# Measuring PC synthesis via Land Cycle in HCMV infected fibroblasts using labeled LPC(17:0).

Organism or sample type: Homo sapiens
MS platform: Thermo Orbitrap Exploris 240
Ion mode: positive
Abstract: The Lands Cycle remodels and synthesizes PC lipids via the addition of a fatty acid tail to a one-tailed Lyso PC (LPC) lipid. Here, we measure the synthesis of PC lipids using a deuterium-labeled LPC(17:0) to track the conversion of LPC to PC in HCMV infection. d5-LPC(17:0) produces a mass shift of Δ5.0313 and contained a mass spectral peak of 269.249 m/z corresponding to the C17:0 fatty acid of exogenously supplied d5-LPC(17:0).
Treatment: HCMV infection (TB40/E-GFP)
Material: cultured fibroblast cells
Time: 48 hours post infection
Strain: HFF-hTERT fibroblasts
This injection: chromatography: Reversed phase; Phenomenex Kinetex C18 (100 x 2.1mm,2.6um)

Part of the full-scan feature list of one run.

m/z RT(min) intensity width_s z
305.269 16.54 2.5e4 9 -
635.465 16.54 2.5e4 4 -
419.141 16.54 2.4e4 5 -
486.276 16.55 3.5e4 11 -
474.071 16.55 2.9e4 3 -
364.160 16.56 4.1e4 71 -
408.238 16.56 3.9e4 27 -
590.536 16.56 3.8e4 54 -
317.172 16.56 3.3e4 69 -
329.194 16.56 3.2e4 48 -
525.124 16.56 3.1e4 8 -
517.335 16.57 3.3e4 25 -
722.528 16.57 3.0e4 11 -
480.396 16.58 4.2e4 7 -
512.337 16.58 3.1e4 17 -
508.306 16.58 2.7e4 13 -
359.372 16.58 2.4e4 6 -
786.494 16.59 3.5e4 40 -
467.221 16.59 3.4e4 15 -
878.730 16.59 3.1e4 8 -
918.848 16.59 2.7e4 11 -
838.786 16.59 2.5e4 8 -
666.571 16.60 2.6e4 7 -
383.173 16.60 2.6e4 5 -
541.447 16.60 2.5e4 4 -
660.593 16.61 3.2e4 15 -
559.494 16.62 5.5e4 97 -
576.520 16.62 3.1e4 28 -
493.258 16.62 2.8e4 13 -
836.237 16.62 2.7e4 12 -
584.473 16.62 2.7e4 5 -
395.182 16.62 2.6e4 4 -
276.196 16.62 2.6e4 13 -
463.280 16.63 3.7e4 14 -
666.312 16.63 3.3e4 16 -
256.046 16.63 2.6e4 15 -
427.369 16.63 2.5e4 9 -
568.249 16.63 2.4e4 9 -
225.043 16.64 4.9e4 57 -
613.515 16.64 3.9e4 34 -
